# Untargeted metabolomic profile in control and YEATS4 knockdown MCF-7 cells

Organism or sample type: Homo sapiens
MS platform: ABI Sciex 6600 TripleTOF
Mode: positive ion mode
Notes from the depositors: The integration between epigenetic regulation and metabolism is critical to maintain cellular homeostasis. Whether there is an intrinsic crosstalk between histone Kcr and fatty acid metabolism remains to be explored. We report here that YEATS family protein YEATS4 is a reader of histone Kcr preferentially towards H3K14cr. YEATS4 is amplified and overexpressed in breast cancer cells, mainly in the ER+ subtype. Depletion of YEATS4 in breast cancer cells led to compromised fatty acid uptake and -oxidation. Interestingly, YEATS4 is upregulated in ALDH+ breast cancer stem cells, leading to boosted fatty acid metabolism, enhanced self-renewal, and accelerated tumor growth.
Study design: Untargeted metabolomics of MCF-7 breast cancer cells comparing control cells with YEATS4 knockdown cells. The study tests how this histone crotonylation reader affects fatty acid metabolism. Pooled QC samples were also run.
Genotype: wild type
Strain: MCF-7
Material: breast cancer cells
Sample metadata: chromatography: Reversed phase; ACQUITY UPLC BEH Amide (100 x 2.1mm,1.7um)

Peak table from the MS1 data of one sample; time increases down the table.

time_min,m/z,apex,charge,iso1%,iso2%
0.80,836.648,6.9e4,1,44,16
0.80,766.569,6.4e4,1,47,-
0.80,256.272,4.7e4,-,-,-
0.80,830.600,3.3e4,1,49,-
0.80,860.649,2.7e4,1,69,-
0.80,790.569,2.6e4,-,-,-
0.80,828.583,1.5e4,1,50,-
0.81,782.600,4.2e5,1,43,-
0.81,780.585,3.7e5,1,47,-
0.81,318.313,3.1e5,1,17,2
0.81,778.569,9.0e4,1,43,-
0.81,794.597,2.8e4,1,55,-
0.81,768.584,2.6e4,1,52,-
0.81,792.585,2.5e4,1,54,-
0.81,290.279,2.5e4,1,24,-
0.81,765.556,2.0e4,-,-,-
0.81,796.614,1.9e4,1,46,-
0.81,740.550,1.7e4,1,57,-
0.81,802.567,1.3e4,-,-,-
0.82,786.632,2.5e5,1,47,16
0.82,784.616,2.0e5,1,39,-
0.82,772.616,4.0e4,1,63,-
0.82,738.535,3.9e4,1,49,-
0.82,736.517,1.5e4,1,56,-
0.83,246.251,4.8e4,1,14,-
0.89,123.059,1.1e6,1,5,-
0.89,80.051,3.7e4,-,-,-
1.09,288.299,1.7e4,1,21,-
1.12,274.286,1.6e6,1,14,1
1.16,318.312,2.2e4,1,23,-
1.19,130.090,3.2e4,1,8,-
1.45,298.109,2.9e5,1,11,3
1.45,136.066,4.5e4,1,6,-
1.50,832.621,7.3e4,1,49,-
1.56,809.626,1.1e5,-,-,-
1.56,862.668,2.9e4,1,54,24
1.59,808.620,2.9e5,-,-,-
1.59,810.632,5.8e4,-,-,-
1.60,806.605,2.0e5,1,46,-
1.60,790.570,1.5e4,-,-,-
1.61,804.588,5.7e4,1,47,-
1.61,794.602,1.6e4,1,47,-
1.62,834.636,8.0e4,1,48,-
1.62,811.637,1.8e4,1,52,24
1.65,782.603,3.3e5,1,42,-
1.65,792.586,1.5e4,1,47,-
1.65,144.070,1.4e4,-,-,-
1.66,780.588,3.2e5,1,46,-
1.66,766.570,4.9e4,1,42,-
1.66,764.554,3.2e4,1,47,-
1.68,778.571,7.7e4,1,47,-
1.68,768.583,2.2e4,1,42,-
1.70,150.059,2.1e4,1,13,-
1.71,786.635,3.2e5,1,42,11
1.71,784.619,2.2e5,1,43,-
1.72,754.569,1.0e5,1,40,-
1.72,770.600,1.5e4,1,59,-
1.73,738.537,3.5e4,1,42,-
1.73,740.551,2.0e4,-,-,-
1.74,772.617,6.2e4,1,44,30
1.75,736.521,1.4e4,1,48,-
1.76,758.603,2.1e6,1,42,-
1.77,756.586,2.3e5,1,43,-
1.77,752.552,4.2e4,1,43,-
1.79,744.586,1.5e5,1,46,-
1.80,746.600,1.6e5,1,42,-
1.81,732.586,3.4e6,1,34,8
1.83,730.571,2.0e6,1,45,-
1.85,718.569,3.3e5,1,38,21
1.85,716.551,4.6e4,1,44,-
1.86,728.551,2.7e4,1,52,-
1.88,726.535,3.9e4,1,42,-
1.89,704.554,2.6e6,1,36,19
1.90,702.535,6.9e4,1,40,-
1.90,688.520,2.7e4,1,46,-
1.91,690.534,3.5e4,1,37,-
1.91,304.311,1.8e4,1,28,-
1.92,692.551,1.0e5,1,41,-
1.94,676.519,7.7e4,1,40,-
1.95,678.536,7.9e5,1,34,7
1.96,700.517,1.7e4,1,44,-
1.99,650.502,1.5e4,1,39,12
2.02,226.189,3.6e4,1,15,-
2.02,884.654,2.4e4,1,54,-
2.06,832.621,1.5e5,1,45,-
2.07,862.670,6.0e4,1,48,19
2.07,830.604,2.1e4,1,51,-
2.07,860.653,1.6e4,1,61,-
2.08,808.621,4.5e5,1,41,17
2.08,806.606,3.6e5,1,45,-
2.08,804.589,1.0e5,1,45,-
2.08,167.098,2.0e4,-,-,-
2.08,796.618,1.4e4,1,42,-
2.09,782.604,4.9e5,1,41,-
2.09,834.637,1.2e5,1,48,-
2.09,836.650,5.1e4,1,37,15
2.09,794.603,2.0e4,1,46,-
2.10,780.589,4.9e5,1,41,-
2.10,778.572,1.1e5,1,48,-
2.10,792.588,1.5e4,1,51,-
2.11,768.583,3.0e4,1,39,-
2.11,790.572,2.7e4,1,52,-
2.12,786.635,5.2e5,1,43,10
2.12,784.617,3.3e5,1,41,-
2.12,754.569,1.3e5,1,44,-
2.12,772.617,9.1e4,1,42,26
2.12,766.570,7.7e4,1,45,-
2.12,770.600,1.7e4,1,46,-
2.13,760.615,8.0e5,1,33,6
2.13,764.555,4.6e4,1,44,-
2.13,753.555,1.9e4,-,-,-
2.14,758.603,2.3e6,1,42,-
2.14,756.586,2.4e5,1,45,-
2.15,746.601,1.7e5,1,40,12
2.15,744.585,1.5e5,1,42,-
2.15,738.537,3.8e4,1,45,-
2.15,740.553,2.2e4,1,48,-
2.16,732.585,3.3e6,1,39,9
2.16,730.571,2.1e6,1,43,-
2.16,752.553,4.5e4,-,-,-
2.16,736.524,1.6e4,-,-,-
2.18,230.256,1.4e5,1,15,2
2.18,742.566,1.3e4,1,46,-
2.19,718.569,3.2e5,1,37,19
2.19,728.550,2.3e4,1,47,-
2.20,704.554,2.9e6,1,35,20
2.20,716.552,7.3e4,1,40,-
2.20,726.534,6.9e4,1,36,-
2.20,702.534,6.4e4,1,45,-
2.21,692.550,1.1e5,1,34,9
2.21,714.535,1.8e4,1,43,-
2.22,690.535,3.2e4,1,40,-
2.23,678.536,8.5e5,1,33,6
2.23,676.519,7.2e4,1,38,-
2.23,688.519,5.4e4,1,36,-
2.23,700.516,2.9e4,1,39,-
2.27,252.119,2.6e4,1,12,-
2.31,230.257,1.7e5,1,12,1
2.37,331.218,6.5e4,1,14,3
2.37,650.466,1.4e4,1,30,7
2.38,428.390,4.6e4,1,21,3
2.41,426.375,2.8e5,1,24,-
2.43,263.094,1.9e4,1,15,-
2.43,414.373,1.5e4,1,26,7
2.45,400.359,3.1e5,1,21,3
2.48,398.343,1.5e5,1,22,-
2.50,119.039,6.8e4,1,6,-
2.50,386.341,1.4e4,1,24,4
2.51,136.067,2.0e6,1,4,-
2.52,428.390,3.7e4,1,28,-
2.53,426.374,1.9e5,1,26,-
2.54,372.325,1.5e5,1,21,3
2.54,436.372,2.1e4,1,30,7
2.55,434.356,1.1e5,1,22,-
2.55,331.217,7.5e4,1,18,5
2.55,414.374,1.5e4,1,28,-
2.56,113.037,4.3e4,1,6,-
2.56,508.395,2.7e4,1,29,7
2.57,400.359,2.7e5,1,21,3
2.57,703.605,1.9e5,1,34,12
2.57,701.590,1.5e5,1,38,-
2.57,370.309,3.4e4,1,24,-
2.57,689.587,1.4e4,-,-,-
2.59,398.343,1.8e5,1,18,-
2.59,675.573,7.9e4,1,35,12
2.59,408.340,7.5e4,1,21,3
2.60,480.365,3.6e4,1,24,4
2.60,386.341,1.3e4,1,23,-
2.63,436.372,3.5e4,1,23,-
2.64,137.051,9.5e5,1,4,-
2.64,372.325,1.4e5,1,19,3
2.65,344.292,3.2e4,1,20,3
2.66,114.070,7.0e5,1,4,-
2.67,268.116,3.3e6,1,9,1
2.67,522.376,1.3e5,-,-,-
2.67,703.602,6.4e4,1,34,-
2.67,701.589,4.2e4,1,41,-
2.67,404.157,1.6e4,1,23,-
2.69,408.340,5.6e4,1,21,-
2.70,372.093,3.3e4,1,19,6
2.70,675.570,2.7e4,1,44,-
2.71,267.119,2.5e4,-,-,-
2.72,496.359,1.1e5,1,24,5
2.74,494.344,1.1e5,1,23,-
2.74,550.409,4.0e4,1,29,-
2.74,466.348,2.8e4,1,26,-
2.77,524.393,3.1e5,1,22,4
2.78,158.122,1.7e4,-,-,-
2.78,204.130,1.4e4,-,-,-
2.79,522.377,4.2e5,1,25,-
2.79,520.360,1.7e4,1,26,-
2.80,510.376,3.2e4,1,23,4
2.80,144.085,2.4e4,-,-,-
2.81,277.128,1.7e4,1,15,-
2.82,146.122,3.4e4,-,-,-
2.82,550.410,3.2e4,1,32,-
2.83,496.361,9.3e5,1,22,3
2.93,494.344,1.9e5,1,21,-
2.93,468.328,1.3e5,1,21,4
2.93,185.104,7.7e4,1,10,1
2.94,110.069,2.1e5,1,7,-
2.94,354.158,2.9e4,1,24,2
2.94,407.148,2.3e4,-,-,-
2.94,82.072,1.6e4,-,-,-
2.95,482.344,4.4e4,1,22,4
2.95,223.052,1.9e4,-,-,-
2.97,480.330,1.3e5,1,20,-
3.00,136.066,2.5e4,-,-,-
3.01,454.312,7.2e4,1,20,3
3.03,452.296,2.7e4,1,19,-
3.04,288.228,5.9e4,1,14,1
3.39,260.196,4.2e5,1,12,1
3.40,137.050,5.7e4,1,5,-
3.40,291.081,3.1e4,1,11,2
3.40,307.056,2.3e4,1,11,10
3.40,269.098,1.3e4,1,13,-
3.41,124.043,1.2e5,1,6,-
3.52,152.062,1.9e5,1,4,-
3.52,174.044,3.2e4,1,5,-
3.53,207.120,2.5e4,-,-,-
3.55,256.975,3.3e4,1,7,2
3.60,272.197,1.3e4,1,17,-
3.61,271.085,2.9e4,1,9,4
3.61,128.990,1.7e4,1,4,-
3.61,170.018,1.6e4,1,6,-
3.67,200.055,4.4e5,1,7,26
3.67,154.047,3.3e5,1,7,30
3.67,118.069,2.3e4,-,-,-
3.68,304.223,1.5e4,1,15,-
3.72,246.181,2.4e6,1,10,1
3.72,266.149,3.6e4,1,17,-
3.72,187.102,3.2e4,1,9,-
3.76,112.054,3.8e4,1,5,-
3.76,244.102,2.2e4,1,14,-
3.76,487.198,2.0e4,1,25,-
3.79,173.135,3.2e4,1,8,-
3.87,244.163,3.1e4,1,10,-
3.93,120.085,2.0e6,1,6,-
3.93,166.093,8.7e5,1,8,1
3.93,103.057,1.6e5,1,8,-
3.93,369.127,1.0e5,1,18,3
3.93,264.064,4.0e4,1,14,-
3.93,204.041,3.2e4,-,-,-
3.93,149.064,3.0e4,1,13,-
3.93,131.053,2.4e4,-,-,-
3.93,77.040,1.5e4,-,-,-
3.93,572.162,1.4e4,-,-,-
3.94,188.077,6.1e5,1,9,1
3.94,205.104,1.5e5,1,12,-
3.94,146.064,4.2e4,1,10,-
3.94,408.139,3.2e4,1,25,5
3.94,159.097,2.7e4,1,12,-
3.94,118.068,2.1e4,-,-,-
3.94,144.085,1.7e4,-,-,-
3.94,132.084,1.4e4,-,-,-
3.95,463.321,7.1e4,1,29,7
3.96,232.164,6.2e6,1,9,1
3.96,173.087,1.1e5,1,9,-
3.96,254.146,1.7e4,-,-,-
3.96,231.456,1.6e4,-,-,-
4.00,256.974,2.5e4,1,8,-
4.05,132.107,4.5e5,1,5,-
4.05,86.099,3.5e5,1,4,-
4.05,301.155,1.7e5,1,11,-
4.05,211.083,2.1e4,1,9,-
4.05,335.140,1.7e4,1,17,-
4.06,306.094,2.4e5,1,10,1
4.06,322.068,1.7e5,1,8,6
4.06,230.079,7.7e4,1,8,-
4.06,152.062,6.7e4,1,5,-
4.06,244.088,5.6e4,1,8,-
4.06,284.110,3.6e4,-,-,-
4.06,470.204,2.6e4,1,18,7
4.06,135.125,2.3e4,-,-,-
4.06,89.117,1.8e4,1,6,-
4.06,235.605,1.5e4,2,21,-
4.06,304.174,1.5e4,-,-,-
4.06,170.055,1.3e4,1,8,-
4.13,158.122,2.8e4,-,-,-
4.13,546.354,2.0e4,1,26,-
4.18,223.116,2.6e4,1,17,-
4.19,256.975,2.8e4,1,6,-
4.24,86.099,2.9e5,1,5,-
4.24,132.107,2.9e5,1,6,1
4.24,301.156,1.3e5,1,12,-
4.24,230.079,7.1e4,1,10,-
4.24,211.082,2.1e4,-,-,-
4.24,470.203,2.1e4,1,21,-
4.25,104.111,1.8e6,1,5,-
4.25,221.194,1.5e5,1,11,-
4.26,118.090,2.7e5,1,5,-
4.27,220.126,2.7e5,-,-,-
4.27,242.108,3.3e4,-,-,-
4.27,258.074,2.4e4,1,11,-
4.27,202.114,2.0e4,1,11,-
4.32,212.082,3.8e4,1,12,-
4.33,328.051,1.4e4,-,-,-
4.34,218.148,4.1e6,1,10,1
4.34,85.030,1.6e4,-,-,-
4.34,240.130,1.3e4,1,18,-
4.35,159.071,9.4e4,1,10,1
4.35,435.288,2.5e4,1,24,-
4.35,321.250,2.3e4,1,15,-
4.35,316.116,1.6e4,-,-,-
4.36,346.008,1.5e4,-,-,-
4.37,150.063,1.1e5,1,6,7
4.37,133.036,9.4e4,1,8,8
4.37,188.012,3.4e4,1,6,5
4.37,248.035,3.1e4,1,13,-
4.37,337.068,2.9e4,-,-,-
4.37,319.112,2.1e4,1,18,-
4.39,124.028,1.3e4,-,-,-
4.42,140.006,2.8e4,-,-,-
4.45,256.975,5.8e4,1,6,-
4.45,330.073,1.4e4,1,14,-
4.49,98.978,1.2e5,-,-,-
4.49,198.095,6.3e4,1,7,-
4.49,71.954,1.5e4,-,-,-
4.59,414.015,6.4e4,1,10,12
4.59,288.995,4.8e4,1,6,9
4.59,163.974,4.6e4,-,-,-
4.59,395.040,4.1e4,1,31,-
4.59,773.110,2.4e4,1,21,27
4.60,126.026,1.2e6,1,2,4
4.60,501.086,9.5e4,1,12,17
4.60,251.047,8.6e4,1,6,9
4.60,626.105,7.1e4,1,19,23
4.60,108.014,5.8e4,-,-,-
4.60,376.066,2.8e4,1,9,-
4.60,751.126,2.3e4,1,28,33
4.60,876.145,1.8e4,-,-,-
4.60,270.020,1.3e4,-,-,-
4.60,523.068,1.3e4,-,-,-
4.64,182.088,5.2e5,1,7,-
4.64,136.081,3.9e5,1,6,-
4.64,305.138,3.8e5,1,14,1
4.64,165.061,3.6e5,-,-,-
4.64,123.048,1.3e5,-,-,-
4.64,119.053,7.8e4,-,-,-
4.64,147.049,6.4e4,1,9,-
4.64,91.057,3.2e4,1,6,-
4.64,280.060,2.0e4,1,15,-
4.64,95.052,1.9e4,1,7,-
4.64,401.117,1.3e4,-,-,-
4.65,113.003,3.7e4,-,-,-
4.66,72.084,3.1e5,1,4,-
4.66,118.090,1.9e5,-,-,-
4.66,349.084,2.8e4,-,-,-
4.66,187.042,1.8e4,-,-,-
4.66,216.062,1.3e4,-,-,-
4.67,241.090,8.3e4,-,-,-
4.67,285.087,5.9e4,-,-,-
4.67,219.105,4.6e4,-,-,-
4.67,130.054,4.4e4,-,-,-
4.67,84.047,1.3e4,-,-,-
4.70,228.107,2.9e4,-,-,-
4.71,229.163,7.5e4,-,-,-
4.71,166.091,1.3e4,1,11,-
4.76,241.164,1.1e5,1,14,-
4.76,407.256,5.3e4,1,22,-
4.77,204.131,5.3e6,1,8,1
4.77,145.053,7.6e4,1,10,-
4.77,85.031,3.2e4,-,-,-
4.77,144.106,1.6e4,-,-,-
4.78,262.174,4.7e4,1,18,-
4.81,188.080,8.3e4,1,10,5
4.81,309.150,7.9e4,1,17,6
4.81,118.089,3.2e4,-,-,-
4.81,131.085,1.3e4,-,-,-
4.84,214.047,2.7e4,1,9,-
4.86,116.075,1.2e6,1,5,-
4.86,70.067,6.4e5,1,3,-
4.86,269.091,5.6e4,1,9,-
4.86,384.159,4.2e4,1,18,-
4.89,189.093,3.8e4,-,-,-
4.89,130.054,1.7e4,-,-,-
4.90,157.102,1.7e4,-,-,-
4.92,198.094,1.5e4,-,-,-
4.94,120.105,2.4e4,1,7,-
5.00,248.159,3.9e4,1,10,-
5.06,176.883,5.7e5,1,1,18
5.06,136.944,1.5e5,1,2,12
5.06,234.926,1.2e5,1,4,21
5.06,332.907,4.5e4,1,7,30
5.06,290.894,3.8e4,-,-,-
5.06,94.932,3.6e4,-,-,-
5.06,314.800,3.1e4,1,3,38
5.06,192.913,2.7e4,-,-,-
5.06,330.832,2.5e4,1,5,-
5.06,372.843,2.5e4,1,6,-
5.06,470.825,1.9e4,1,8,-
5.06,232.850,1.7e4,-,-,-
5.06,191.989,1.5e4,-,-,-
5.06,412.781,1.5e4,1,4,-
5.15,124.091,2.4e4,1,6,-
5.18,161.098,3.7e4,1,6,1
5.18,120.106,2.4e4,-,-,-
5.19,117.069,4.4e4,-,-,-
5.20,116.074,6.7e4,-,-,-
5.20,70.067,3.6e4,1,4,-
